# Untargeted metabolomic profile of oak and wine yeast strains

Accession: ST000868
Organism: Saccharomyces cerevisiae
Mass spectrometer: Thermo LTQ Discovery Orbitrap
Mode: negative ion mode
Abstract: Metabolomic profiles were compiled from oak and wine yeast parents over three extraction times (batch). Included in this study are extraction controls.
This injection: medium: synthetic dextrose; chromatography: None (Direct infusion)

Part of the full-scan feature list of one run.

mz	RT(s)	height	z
195.795	4	6.8e4	-
78.967	4	2.3e4	-
96.960	4	8.5e6	-
307.195	4	9.4e5	-
367.106	4	8.5e5	1
111.009	4	2.2e5	-
366.110	4	2.0e5	-
323.190	4	1.2e5	-
381.232	4	1.0e5	-
328.059	4	9.6e4	-
125.025	4	6.2e4	-
360.972	4	5.6e4	-
178.973	4	5.2e4	-
680.282	4	5.0e4	-
321.211	4	4.5e4	-
783.186	4	3.8e4	-
295.176	4	3.4e4	-
287.978	4	3.3e4	-
399.746	4	3.1e4	-
293.180	5	6.3e5	-
277.024	5	5.7e5	-
279.164	5	5.0e5	-
178.964	5	3.4e5	-
216.919	5	3.1e5	-
306.077	5	2.7e5	-
299.006	5	2.3e5	-
285.010	5	1.7e5	-
238.892	5	1.6e5	-
337.206	5	1.6e5	-
118.943	5	1.4e5	-
259.023	5	1.4e5	-
173.105	5	1.4e5	-
238.985	5	1.3e5	-
174.938	5	1.2e5	-
479.070	5	1.2e5	-
677.498	5	1.1e5	-
208.974	5	1.0e5	-
190.964	5	9.1e4	-
383.115	5	6.9e4	-
425.259	5	5.1e4	-
265.148	5	4.2e5	-
338.989	5	1.3e5	-
369.040	5	1.0e5	-
265.996	5	7.0e4	-
353.201	5	5.9e4	-
284.014	5	3.4e4	-
171.007	5	3.2e4	-
336.860	6	3.0e5	-
218.906	6	2.3e5	-
91.041	6	1.1e5	-
272.089	6	7.0e4	-
172.143	6	6.5e4	-
326.188	6	4.0e4	-
200.174	6	3.6e4	-
115.041	6	3.4e4	-
309.192	6	3.1e4	-
79.958	7	2.9e6	-
117.037	7	4.6e4	-
314.877	7	2.3e5	-
81.954	7	9.2e4	-
450.801	7	8.6e4	-
269.213	7	7.0e4	-
292.896	7	5.6e4	-
218.914	7	4.5e4	-
255.233	8	2.9e6	-
196.924	8	5.1e5	-
102.057	8	2.7e5	-
299.260	8	2.2e5	1
325.185	8	1.9e5	-
143.108	8	1.5e5	-
339.200	8	1.2e5	-
195.927	8	8.7e4	-
266.152	8	6.3e4	-
215.034	8	3.8e4	-
332.848	8	3.6e4	-
316.874	8	3.4e4	-
96.961	8	2.1e7	1
79.958	8	3.2e6	-
216.910	8	2.7e6	-
352.833	8	4.9e5	-
488.756	8	1.2e5	-
472.782	8	1.0e5	-
297.244	8	7.4e4	-
130.088	8	7.0e4	-
466.775	8	5.3e4	-
83.014	8	4.7e4	-
428.819	8	4.1e4	-
243.197	8	3.5e4	-
115.077	8	3.1e4	-
227.202	9	2.8e6	1
78.959	9	4.2e5	-
199.171	9	2.7e5	-
253.218	9	1.8e5	-
87.009	9	9.6e4	-
354.830	9	6.9e4	-
370.805	9	6.2e4	-
217.909	9	4.2e4	-
169.124	9	2.9e4	-
194.928	9	6.8e6	-
232.884	9	2.6e6	-
171.140	9	5.3e5	-
256.237	9	4.1e5	-
271.228	9	3.4e5	1
330.851	9	2.4e5	-
311.169	9	1.7e5	1
97.960	9	1.5e5	-
234.879	9	1.2e5	-
88.041	9	8.1e4	-
116.072	9	6.0e4	-
504.730	9	5.2e4	-
297.154	9	4.5e4	-
114.057	9	4.3e4	-
233.883	9	4.1e4	-
164.072	9	4.0e4	-
412.845	9	3.2e4	-
289.033	9	3.1e4	-
128.036	10	2.5e5	-
234.883	10	9.4e4	-
309.175	10	9.3e4	-
196.932	10	7.6e4	-
241.218	10	7.3e4	-
490.753	10	3.4e4	-
96.970	10	1.0e6	-
113.025	10	5.4e5	-
71.014	10	3.6e5	-
368.808	10	2.6e5	-
119.036	10	2.3e5	-
118.981	10	1.1e5	-
95.014	10	9.8e4	-
143.047	10	8.8e4	-
132.997	10	5.1e4	-
282.954	10	2.9e4	-
101.025	11	6.4e5	-
89.025	11	5.7e5	-
59.014	11	2.2e5	-
280.986	11	3.4e4	-
194.937	11	1.1e6	-
184.986	11	4.4e4	-
272.056	12	2.3e5	-
254.866	12	2.1e5	-
404.044	12	1.7e5	-
254.959	12	1.2e5	-
390.790	12	9.0e4	-
156.927	12	6.2e4	-
244.014	12	5.1e4	-
232.893	12	3.1e5	-
379.070	12	1.8e5	-
85.030	12	1.7e5	-
232.903	12	6.4e4	-
406.764	12	5.7e4	-
699.867	12	4.2e4	-
378.074	12	4.0e4	-
428.746	12	3.2e4	-
284.013	12	3.0e4	-
191.020	12	3.0e4	-
111.009	13	2.1e5	-
434.929	13	1.2e5	-
393.085	13	9.6e4	-
125.025	13	9.2e4	-
108.997	13	8.8e4	-
775.466	13	5.7e4	-
439.274	13	4.0e4	-
277.024	13	1.2e6	1
495.043	13	1.8e5	-
134.917	13	1.7e5	-
224.948	13	1.3e5	-
450.903	13	1.3e5	-
486.020	13	5.1e4	-
148.992	13	4.7e4	-
344.033	13	4.6e4	-
216.929	13	4.5e4	-
412.772	13	4.4e4	-
280.995	13	4.1e4	-
281.970	13	3.9e4	-
357.076	13	3.0e4	-
310.013	13	2.9e4	-
146.046	14	1.4e6	-
277.033	14	6.2e5	1
132.031	14	3.1e5	-
314.980	14	2.2e5	-
326.110	14	1.6e5	-
206.938	14	1.4e5	-
168.991	14	1.3e5	-
156.991	14	1.2e5	-
194.947	14	9.4e4	-
215.033	14	9.1e4	-
321.064	14	8.4e4	-
299.015	14	3.7e4	-
85.011	14	3.0e4	-
270.840	14	1.6e5	-
292.822	14	1.1e5	-
354.152	14	1.0e5	-
244.894	14	5.7e4	-
319.926	14	5.5e4	-
115.041	14	5.1e4	-
472.885	14	5.0e4	-
321.211	14	4.8e4	-
367.106	15	3.4e6	1
366.110	15	6.7e5	-
247.064	15	3.7e5	-
174.089	15	3.4e5	-
307.085	15	2.2e5	-
246.067	15	9.1e4	-
228.919	15	8.1e4	-
555.155	15	7.3e4	-
309.028	15	7.3e4	-
303.952	15	7.3e4	-
157.032	15	7.0e4	-
139.008	15	5.9e4	-
127.052	15	5.8e4	-
335.080	15	5.8e4	-
308.796	15	4.9e4	-
306.088	15	4.5e4	-
129.020	15	3.9e4	-
281.979	15	3.8e4	-
265.021	15	3.7e4	-
145.062	15	7.5e5	-
325.126	15	2.0e5	-
143.036	15	2.0e5	-
184.002	15	1.4e5	-
187.042	15	1.1e5	-
154.063	15	9.7e4	-
336.962	15	9.0e4	-
353.168	15	8.6e4	-
131.036	15	7.7e4	-
147.050	15	6.8e4	-
217.012	15	5.6e4	-
517.025	15	5.2e4	-
352.936	15	4.4e4	-
533.000	15	3.7e4	-
172.099	15	3.5e4	-
131.083	16	5.4e5	-
283.030	16	1.1e5	-
149.046	16	5.6e4	-
196.071	16	3.5e4	-
293.054	16	3.0e4	-
285.271	16	2.8e4	-
195.790	16	5.6e4	-
202.904	16	3.3e4	-
239.023	16	3.0e4	-
359.120	17	6.8e5	1
161.046	17	3.3e5	-
216.125	17	7.1e4	-
195.795	17	7.1e4	-
118.051	17	6.8e4	-
361.008	17	5.5e4	-
153.018	17	5.4e4	-
183.018	17	5.3e4	-
167.044	17	4.9e4	-
104.036	17	4.7e4	-
179.057	17	1.3e6	1
168.028	17	1.0e5	-
145.099	17	8.9e4	-
158.971	17	7.5e4	-
268.860	17	6.0e4	-
87.009	17	5.6e4	-
256.855	17	5.0e4	-
174.909	17	4.9e4	-
318.951	17	4.2e4	-
212.045	17	4.1e4	-
141.018	17	9.6e4	-
311.147	17	7.4e4	-
201.038	17	3.9e4	-
196.856	17	3.3e4	-
281.108	18	4.7e4	-
290.871	18	4.5e4	-
141.054	18	3.6e4	-
252.886	19	5.5e4	-
112.986	19	4.0e4	-
78.967	19	3.0e4	-
256.865	19	2.2e4	-
205.053	19	6.1e4	-
290.842	19	5.5e4	-
346.838	19	4.2e4	-
399.747	20	4.5e4	-
154.916	21	5.8e4	-
311.296	21	3.9e4	-
318.121	21	3.2e4	-
348.826	21	4.9e4	-
699.864	21	4.0e4	-
159.007	22	1.2e5	-
196.963	22	5.7e4	-
274.869	22	4.4e4	-
195.793	22	7.7e4	-
230.950	23	6.2e4	-
145.105	23	3.7e4	-
94.981	23	2.8e6	-
254.875	23	1.6e5	-
211.061	23	1.3e5	-
222.886	23	1.2e5	-
60.993	23	8.7e4	-
198.906	23	8.5e4	-
132.937	23	4.0e4	-
173.958	23	4.0e4	-
220.888	24	7.2e5	-
160.950	24	2.7e5	-
236.862	24	2.3e5	-
192.994	24	2.2e5	-
116.960	24	2.1e5	-
157.064	24	1.6e5	-
320.844	24	1.0e5	-
318.901	24	7.7e4	-
238.860	24	6.0e4	-
354.832	24	5.3e4	-
308.928	24	4.7e4	-
77.970	24	4.3e4	-
178.060	24	4.3e4	-
188.903	24	3.9e4	-
225.008	24	3.0e4	-
358.800	24	7.0e4	-
336.818	24	3.2e4	-
344.823	24	3.1e4	-
87.513	24	2.5e4	-
278.852	24	2.4e4	-
270.849	25	7.6e4	-
250.907	25	4.2e4	-
266.881	25	3.7e4	-
404.826	25	3.2e4	-
94.981	25	2.4e6	-
118.942	25	3.4e4	-
195.787	25	3.3e4	-
157.124	26	3.4e4	-
342.826	26	1.6e5	-
276.854	26	1.5e5	-
304.870	26	1.0e5	-
194.034	26	4.7e4	-
381.232	26	4.6e4	-
66.086	26	2.1e4	-
332.999	27	5.9e4	-
399.732	27	3.6e4	-
783.165	27	3.6e4	-
293.100	27	2.9e4	-
75.963	27	2.4e4	-
332.853	27	8.7e4	-
173.105	28	3.8e5	-
150.948	28	4.9e4	-
323.191	28	2.9e4	-
376.814	29	3.4e4	-
173.958	30	3.0e4	-
279.003	30	4.3e4	-
321.211	30	3.0e4	-
196.857	30	2.5e4	-
235.041	31	4.6e4	-
680.242	31	3.7e4	-
299.202	31	3.2e4	-
699.857	32	4.5e4	-
143.108	32	3.0e4	-
241.218	33	2.9e4	-
87.514	33	2.6e4	-
381.232	33	4.4e4	-
216.005	33	2.9e4	-
486.017	34	4.9e4	-
357.073	34	2.7e4	-
94.981	35	3.0e6	-
680.275	35	5.0e4	-
382.819	35	4.5e4	-
360.839	35	3.9e4	-
322.884	35	3.2e4	-
196.855	35	2.8e4	-
366.845	36	5.5e4	-
269.249	36	3.5e4	-
198.955	36	3.1e4	-
219.068	37	3.7e4	-
308.928	37	3.4e4	-
399.736	37	3.3e4	-
94.981	38	2.6e6	-
118.943	38	3.2e4	-
330.864	38	2.5e4	-
195.791	38	6.4e4	-
680.317	38	2.7e4	-
318.120	39	2.7e4	-
486.009	39	5.0e4	-
76.963	39	2.1e4	-
338.862	39	3.5e4	-
277.126	40	2.7e4	-
